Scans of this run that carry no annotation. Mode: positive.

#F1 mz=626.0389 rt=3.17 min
116.0154 <162>, 159.9752 <104>, 177.9774 <728>, 178.9785 <69>, 183.0626 <485>, 184.0649 <43>, 187.9560 <115>, 205.9591 <547>, 211.0456 <517>, 212.0458 <71>, 229.0488 <123>, 273.0068 <999>, 274.0096 <171>, 300.9895 <539>, 301.9917 <107>, 326.0552 <764>, 327.0555 <139>, 397.9964 <654>, 398.9966 <164>, 511.0283 <106>

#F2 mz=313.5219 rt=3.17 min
86.0553 <230>, 116.0163 <632>, 159.9734 <108>, 177.9776 <654>, 178.9774 <87>, 183.0670 <129>, 184.8076 <42>, 186.0259 <58>, 187.9576 <148>, 204.9744 <97>, 205.9344 <44>, 205.9601 <299>, 206.9581 <64>, 211.0477 <49>, 216.9753 <68>, 254.9983 <77>, 273.0071 <999>, 274.0092 <152>, 300.9896 <626>, 301.9843 <73>

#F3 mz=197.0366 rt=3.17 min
98.0166 <84>, 99.0082 <84>, 111.9801 <94>, 124.1117 <71>, 125.0118 <55>, 126.0664 <113>, 149.0378 <91>, 153.9957 <61>, 163.9635 <65>, 169.0540 <420>, 193.9373 <87>, 197.0358 <999>

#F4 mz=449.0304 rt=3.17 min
86.0528 <46>, 120.0244 <67>, 122.9973 <179>, 137.0105 <41>, 169.0490 <73>, 179.0333 <708>, 180.0318 <94>, 207.0164 <48>, 207.0543 <59>, 215.0377 <999>, 216.0385 <109>, 234.9984 <709>, 236.0011 <82>, 245.9839 <44>, 447.0526 <79>, 449.0249 <77>

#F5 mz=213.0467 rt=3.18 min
87.0507 <37>, 98.0153 <31>, 131.8714 <36>, 140.9201 <33>, 149.0617 <26>, 160.0457 <55>, 169.9804 <42>, 188.9890 <57>, 190.9976 <36>, 193.9677 <44>, 202.8855 <29>, 211.0445 <67>, 213.0466 <999>

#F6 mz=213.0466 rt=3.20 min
98.0125 <62>, 99.0156 <124>, 114.0412 <59>, 115.0016 <62>, 123.0235 <69>, 125.0088 <75>, 130.0005 <72>, 154.0014 <78>, 167.0033 <91>, 184.0614 <147>, 184.9752 <52>, 195.0264 <78>, 213.0462 <999>

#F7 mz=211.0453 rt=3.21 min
86.0553 <187>, 96.0266 <36>, 97.0206 <49>, 98.0148 <30>, 114.0384 <88>, 127.0297 <28>, 138.0620 <138>, 139.0603 <84>, 154.0073 <47>, 155.0803 <39>, 164.0352 <65>, 164.9862 <36>, 166.0481 <54>, 167.0120 <36>, 175.0404 <26>, 179.0606 <26>, 183.0408 <62>, 183.0635 <166>, 211.0466 <999>

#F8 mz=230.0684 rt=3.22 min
86.0562 <745>, 99.0342 <391>, 132.0384 <999>, 133.0283 <47>, 143.0335 <56>, 150.0093 <43>, 181.0097 <235>, 184.0167 <53>, 184.0950 <68>, 230.0708 <90>

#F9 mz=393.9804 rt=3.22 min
86.0575 <396>, 91.0107 <459>, 102.9976 <208>, 123.0333 <179>, 128.0031 <236>, 130.0069 <164>, 136.0126 <227>, 138.0275 <174>, 140.9977 <208>, 144.9988 <193>, 151.0466 <188>, 153.0299 <304>, 153.9947 <212>, 156.0032 <454>, 165.9865 <159>, 168.0063 <270>, 181.0000 <198>, 184.9939 <159>, 195.0247 <241>, 207.0108 <188>, 217.0004 <174>, 220.9845 <169>, 252.9780 <198>, 257.9983 <246>, 260.0123 <290>, 291.9942 <328>, 303.9901 <999>, 304.9979 <232>, 315.9933 <550>, 317.0012 <304>, 333.9880 <695>, 334.9914 <270>, 345.9809 <183>, 357.9724 <193>, 358.9750 <193>, 392.0498 <270>

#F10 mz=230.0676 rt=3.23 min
86.0568 <836>, 99.0339 <310>, 132.0407 <999>, 133.0410 <109>, 181.0126 <146>, 184.0851 <101>

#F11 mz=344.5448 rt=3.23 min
101.0217 <155>, 116.0110 <105>, 120.0245 <128>, 124.0172 <108>, 129.9985 <209>, 131.0252 <101>, 138.0056 <88>, 140.9152 <95>, 147.0084 <317>, 153.0291 <526>, 154.9832 <95>, 155.9832 <98>, 163.0009 <118>, 179.0337 <95>, 180.9911 <101>, 186.0542 <111>, 193.0803 <321>, 194.0893 <98>, 203.9846 <118>, 206.0062 <95>, 209.0536 <375>, 221.0617 <526>, 222.0676 <142>, 231.0007 <128>, 232.0006 <101>, 235.0049 <88>, 244.0155 <219>, 249.0441 <999>, 249.9908 <95>, 250.0477 <263>, 269.8887 <88>, 275.0207 <88>, 279.0168 <98>, 295.0458 <88>, 326.8398 <98>, 336.0192 <95>

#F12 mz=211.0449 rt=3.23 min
85.9428 <46>, 86.0558 <455>, 95.0415 <51>, 98.0117 <258>, 115.0029 <63>, 120.9240 <51>, 122.9550 <36>, 135.0234 <39>, 137.0061 <43>, 137.0335 <39>, 138.0109 <58>, 139.0572 <60>, 141.9434 <53>, 153.9958 <58>, 155.0770 <34>, 182.9572 <65>, 182.9986 <72>, 183.0647 <125>, 184.9868 <82>, 189.9936 <87>, 194.0190 <26>, 211.0455 <999>

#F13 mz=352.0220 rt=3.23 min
116.0154 <40>, 122.9977 <102>, 148.9986 <46>, 179.0344 <615>, 180.0386 <88>, 234.9975 <999>, 235.9977 <61>, 352.0233 <438>

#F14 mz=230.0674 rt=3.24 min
86.0574 <915>, 87.0569 <92>, 87.9267 <55>, 95.0414 <64>, 99.0354 <320>, 112.9004 <52>, 120.0282 <84>, 121.0466 <61>, 125.0107 <52>, 130.0029 <46>, 132.0396 <999>, 146.9717 <61>, 170.0062 <52>, 181.0120 <497>, 181.9491 <49>, 182.0154 <81>, 183.0266 <113>, 184.0033 <81>, 184.0856 <40>, 185.0980 <113>, 193.0319 <92>, 195.9953 <90>, 200.9214 <81>, 202.0358 <72>, 210.9704 <75>, 211.9729 <40>, 212.0108 <52>, 212.0595 <78>, 214.0469 <55>, 216.9418 <40>

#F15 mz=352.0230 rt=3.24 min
96.0388 <51>, 98.0155 <43>, 116.0171 <42>, 131.0276 <43>, 165.0213 <41>, 165.0605 <53>, 179.0014 <54>, 179.0358 <474>, 180.0347 <76>, 182.9728 <65>, 230.0052 <43>, 234.9978 <999>, 236.0032 <159>, 237.0001 <41>, 352.0251 <492>

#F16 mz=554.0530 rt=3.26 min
84.0054 <63>, 86.0547 <95>, 101.0226 <118>, 120.0219 <50>, 154.0490 <200>, 182.0345 <68>, 195.0206 <49>, 229.0495 <59>, 245.0000 <999>, 246.0007 <53>, 281.0567 <68>, 282.0619 <43>, 342.0219 <123>, 368.0538 <43>, 427.0705 <51>, 455.0553 <184>, 456.0537 <48>, 457.0603 <43>, 472.0843 <63>

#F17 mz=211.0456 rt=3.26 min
86.0561 <288>, 98.0136 <80>, 110.0133 <104>, 127.0263 <56>, 138.0674 <133>, 140.0760 <41>, 141.9504 <80>, 143.0045 <59>, 143.9251 <65>, 147.0202 <44>, 153.9988 <74>, 155.0806 <53>, 159.9557 <62>, 165.0211 <113>, 165.0529 <59>, 168.0831 <62>, 183.0641 <166>, 203.9095 <50>, 205.9783 <65>, 211.0485 <999>

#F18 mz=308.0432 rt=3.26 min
91.0109 <65>, 118.9914 <157>, 119.9990 <80>, 121.0101 <53>, 122.9873 <151>, 127.0522 <106>, 135.9696 <41>, 136.0129 <885>, 137.0137 <87>, 146.9767 <48>, 164.9779 <434>, 181.9975 <999>, 183.0001 <54>, 245.0569 <44>

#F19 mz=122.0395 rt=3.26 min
79.0120 <75>, 104.8963 <90>, 105.0203 <999>, 105.1273 <45>, 122.0371 <244>

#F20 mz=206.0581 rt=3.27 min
85.0259 <57>, 105.0204 <837>, 106.0244 <55>, 122.0386 <656>, 123.0426 <77>, 206.0589 <999>

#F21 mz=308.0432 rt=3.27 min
113.0023 <53>, 118.9985 <167>, 119.0179 <76>, 121.8993 <61>, 124.9958 <71>, 127.0543 <109>, 127.9861 <61>, 134.0182 <99>, 136.0115 <802>, 137.0037 <96>, 138.0164 <63>, 146.9730 <83>, 147.0091 <89>, 148.0067 <66>, 152.0152 <114>, 158.9937 <58>, 160.0146 <86>, 164.9773 <554>, 165.0629 <101>, 167.0943 <89>, 169.9943 <101>, 171.0021 <73>, 173.0068 <73>, 173.0604 <81>, 181.9968 <999>, 182.9979 <56>, 186.0008 <53>, 193.9771 <81>, 206.0687 <71>, 212.0207 <66>, 215.9783 <63>, 259.0724 <58>, 262.0126 <86>, 274.8843 <71>, 277.0470 <56>, 306.0314 <58>

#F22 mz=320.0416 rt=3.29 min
84.0028 <55>, 86.0569 <122>, 102.0182 <46>, 106.0232 <43>, 116.0162 <421>, 117.0196 <45>, 119.0052 <46>, 120.0049 <57>, 120.0258 <89>, 131.9463 <48>, 145.9630 <45>, 146.0047 <108>, 146.9827 <52>, 148.9570 <151>, 155.0779 <52>, 165.9768 <999>, 167.9657 <105>, 173.9840 <86>, 174.9878 <46>, 180.0936 <189>, 183.9803 <46>, 191.9861 <442>, 192.9867 <46>, 210.0875 <282>, 218.9908 <107>, 219.9693 <215>, 234.9331 <53>, 255.9069 <62>, 256.0731 <983>, 257.0733 <175>, 263.0033 <58>, 270.1051 <58>, 287.0175 <444>, 288.0008 <62>, 314.9983 <430>, 315.9981 <93>

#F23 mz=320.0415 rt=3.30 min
84.9193 <56>, 86.0587 <103>, 103.0045 <61>, 116.0148 <456>, 117.9937 <63>, 119.9755 <98>, 142.0193 <65>, 144.0152 <54>, 145.9989 <56>, 146.9887 <150>, 147.9645 <80>, 148.9537 <72>, 155.0900 <77>, 160.9993 <77>, 165.9739 <381>, 175.0046 <65>, 175.9895 <63>, 177.0559 <59>, 182.9986 <80>, 183.0265 <72>, 183.0464 <124>, 191.9877 <690>, 193.0047 <54>, 201.9591 <84>, 219.9688 <561>, 220.9799 <68>, 248.0260 <54>, 256.0761 <192>, 276.7396 <54>, 286.9540 <70>, 287.0179 <999>, 288.0290 <115>, 291.0345 <56>, 314.9999 <87>, 315.9973 <68>, 318.0739 <77>

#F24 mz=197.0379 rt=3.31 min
80.9944 <97>, 81.0062 <189>, 91.0107 <103>, 108.0207 <124>, 121.0144 <513>, 122.0273 <108>, 129.0082 <124>, 131.0099 <81>, 133.0137 <113>, 139.0215 <308>, 140.8895 <167>, 141.0721 <178>, 142.9982 <130>, 152.9943 <135>, 153.9996 <119>, 155.0066 <76>, 158.0268 <92>, 166.9914 <135>, 169.0518 <200>, 172.8957 <103>, 174.0210 <81>, 178.0172 <173>, 180.9676 <81>, 183.0041 <178>, 184.0090 <92>, 197.0364 <999>

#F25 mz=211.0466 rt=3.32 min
84.9175 <40>, 86.0561 <150>, 97.0237 <21>, 98.0198 <49>, 113.0168 <36>, 138.0645 <43>, 154.0025 <134>, 155.0839 <60>, 157.9583 <26>, 161.9278 <27>, 163.0144 <21>, 166.9054 <20>, 168.0037 <25>, 178.9435 <28>, 179.9506 <31>, 183.0657 <70>, 208.0025 <22>, 211.0474 <999>

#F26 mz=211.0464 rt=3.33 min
81.9830 <28>, 86.0526 <57>, 98.0113 <80>, 111.0210 <28>, 128.9681 <32>, 131.1349 <28>, 138.0668 <140>, 154.0003 <101>, 155.0831 <35>, 167.9637 <39>, 180.9745 <20>, 182.0034 <35>, 183.0562 <52>, 184.0758 <44>, 187.8757 <30>, 188.9271 <35>, 190.9325 <46>, 192.0103 <28>, 193.0022 <50>, 199.9428 <27>, 211.0444 <999>

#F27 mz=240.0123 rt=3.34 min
82.9988 <54>, 84.0044 <49>, 96.0011 <84>, 121.0445 <47>, 123.0625 <40>, 141.9847 <44>, 142.9836 <47>, 152.0342 <148>, 153.0196 <47>, 192.9480 <52>, 198.0199 <999>, 199.0232 <85>, 210.0195 <56>

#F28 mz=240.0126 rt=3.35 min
82.9962 <56>, 83.9327 <51>, 96.0000 <121>, 115.9943 <46>, 126.0310 <68>, 130.9885 <43>, 134.0344 <71>, 135.0208 <63>, 141.9850 <48>, 151.0014 <61>, 152.0288 <89>, 158.9808 <86>, 163.0166 <76>, 181.9930 <56>, 183.9996 <76>, 197.1348 <43>, 198.0221 <999>, 198.0494 <129>, 199.0302 <63>, 219.0393 <51>, 224.0242 <43>

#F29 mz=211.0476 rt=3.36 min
86.0579 <212>, 98.0105 <33>, 98.0292 <29>, 113.0168 <28>, 114.0365 <67>, 123.0364 <37>, 123.9788 <42>, 127.0285 <29>, 138.0651 <68>, 139.9830 <21>, 151.0651 <35>, 154.0018 <38>, 155.0119 <25>, 155.0301 <29>, 155.0798 <31>, 168.9992 <74>, 183.0614 <38>, 186.9901 <30>, 188.9655 <31>, 192.9828 <54>, 205.9429 <35>, 211.0472 <999>

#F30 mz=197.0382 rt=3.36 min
84.9211 <47>, 98.0038 <64>, 121.0079 <47>, 124.0391 <40>, 124.0525 <55>, 125.0130 <84>, 128.0086 <51>, 152.9906 <55>, 153.9935 <42>, 169.0515 <91>, 171.0193 <44>, 180.0123 <49>, 197.0374 <999>

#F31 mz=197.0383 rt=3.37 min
79.0189 <77>, 93.0091 <49>, 94.0186 <75>, 95.0185 <61>, 124.0552 <59>, 125.8997 <35>, 127.0260 <61>, 131.9146 <70>, 134.0128 <51>, 140.0029 <44>, 140.0185 <77>, 142.9974 <51>, 152.0218 <59>, 152.0408 <98>, 153.9880 <75>, 155.0114 <49>, 162.9283 <61>, 168.0517 <54>, 169.0531 <164>, 171.0187 <49>, 177.9381 <54>, 180.0146 <77>, 181.0163 <54>, 184.0210 <44>, 192.8890 <59>, 197.0406 <999>

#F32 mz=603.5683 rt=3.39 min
84.0063 <88>, 86.0567 <160>, 101.0244 <148>, 120.0259 <130>, 136.0121 <243>, 154.0508 <309>, 155.0570 <57>, 182.0354 <118>, 183.0634 <53>, 195.0254 <51>, 199.0167 <163>, 217.0370 <120>, 226.9985 <351>, 228.0005 <60>, 229.0145 <85>, 230.0075 <751>, 231.0116 <56>, 245.0151 <144>, 253.0751 <119>, 281.0593 <250>, 326.0234 <74>, 337.0712 <107>, 342.0241 <115>, 344.0240 <999>, 345.0260 <194>, 365.0546 <173>, 368.0594 <75>, 432.0591 <85>, 455.0547 <287>, 456.0631 <71>, 472.0308 <133>, 555.0753 <71>, 583.0608 <527>, 584.0616 <172>, 585.0638 <63>, 594.0559 <68>

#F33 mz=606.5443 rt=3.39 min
84.0061 <157>, 86.0575 <132>, 120.0270 <183>, 125.9972 <108>, 127.0267 <59>, 136.0129 <696>, 137.0150 <73>, 154.0506 <483>, 155.0081 <132>, 167.0410 <89>, 182.0336 <170>, 183.0634 <158>, 199.0154 <161>, 212.9932 <85>, 217.0345 <346>, 226.9999 <181>, 229.0134 <124>, 230.0082 <999>, 231.0108 <86>, 245.0134 <167>, 246.0192 <86>, 281.0602 <133>, 337.0725 <152>, 342.0261 <226>, 344.0233 <744>, 345.0243 <126>, 365.0482 <288>, 368.0639 <94>, 427.0844 <92>, 455.0523 <189>, 456.0579 <105>, 472.0302 <118>, 473.0243 <68>, 583.0614 <483>, 584.0680 <176>, 594.0541 <113>

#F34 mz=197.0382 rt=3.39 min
79.0190 <63>, 81.0054 <57>, 98.0157 <41>, 108.0195 <57>, 115.9472 <57>, 119.8924 <30>, 126.9647 <61>, 127.0168 <33>, 128.0014 <44>, 129.0114 <59>, 133.9050 <52>, 149.0384 <104>, 150.0489 <46>, 153.9990 <126>, 166.0297 <63>, 169.0579 <146>, 178.0718 <70>, 182.0150 <54>, 183.0092 <28>, 197.0395 <999>

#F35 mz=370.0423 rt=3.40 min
86.0568 <118>, 132.0415 <47>, 159.9772 <105>, 177.9786 <582>, 183.0646 <152>, 186.0110 <42>, 187.9607 <66>, 205.9606 <463>, 211.0466 <77>, 229.0506 <634>, 230.0497 <94>, 273.0104 <857>, 274.0147 <167>, 300.9922 <999>, 301.9968 <202>

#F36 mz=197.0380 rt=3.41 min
95.0079 <80>, 95.9987 <80>, 98.0139 <176>, 106.0157 <96>, 108.0175 <74>, 111.9736 <64>, 141.0677 <118>, 143.9058 <90>, 154.0094 <42>, 169.0564 <253>, 197.0396 <999>

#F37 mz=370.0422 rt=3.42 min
86.0568 <100>, 132.0422 <52>, 159.9779 <77>, 177.9790 <481>, 178.9812 <56>, 183.0651 <161>, 187.9594 <63>, 205.9616 <357>, 206.9650 <44>, 229.0511 <639>, 230.0538 <88>, 273.0108 <999>, 274.0069 <136>, 300.9935 <678>, 301.9944 <124>

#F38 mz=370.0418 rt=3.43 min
86.0577 <147>, 87.0594 <108>, 133.0148 <44>, 159.9792 <155>, 177.9788 <341>, 183.0673 <148>, 183.9873 <55>, 187.9591 <144>, 195.0232 <42>, 204.9778 <47>, 205.9621 <441>, 211.0492 <120>, 225.0530 <63>, 229.0161 <78>, 229.0513 <820>, 230.0512 <125>, 259.0261 <58>, 273.0105 <999>, 274.0159 <145>, 300.9925 <871>, 301.9658 <76>, 301.9946 <172>

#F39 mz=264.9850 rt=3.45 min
115.9855 <40>, 136.9626 <56>, 145.0301 <63>, 153.9611 <52>, 166.0100 <54>, 170.9807 <56>, 204.9539 <63>, 207.9863 <45>, 210.0159 <38>, 239.0103 <63>, 264.9827 <999>

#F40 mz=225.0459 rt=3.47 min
81.0340 <24>, 109.0114 <66>, 110.9206 <23>, 111.0313 <50>, 113.0025 <23>, 120.0284 <22>, 123.0222 <18>, 123.0531 <27>, 127.0186 <23>, 135.0540 <69>, 135.9842 <22>, 136.8905 <24>, 138.9775 <24>, 148.0589 <42>, 149.0240 <24>, 152.9768 <24>, 159.8960 <52>, 161.0345 <34>, 167.0098 <32>, 167.9975 <19>, 177.0134 <66>, 180.9987 <30>, 195.0118 <21>, 208.9848 <42>, 210.0289 <128>, 211.0493 <25>, 225.0470 <999>

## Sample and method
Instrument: maXis 4G
Study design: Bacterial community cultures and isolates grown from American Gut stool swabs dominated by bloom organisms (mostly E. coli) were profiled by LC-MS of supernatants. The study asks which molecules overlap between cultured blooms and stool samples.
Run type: blank
Data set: AMG Bloom Attack
Accession: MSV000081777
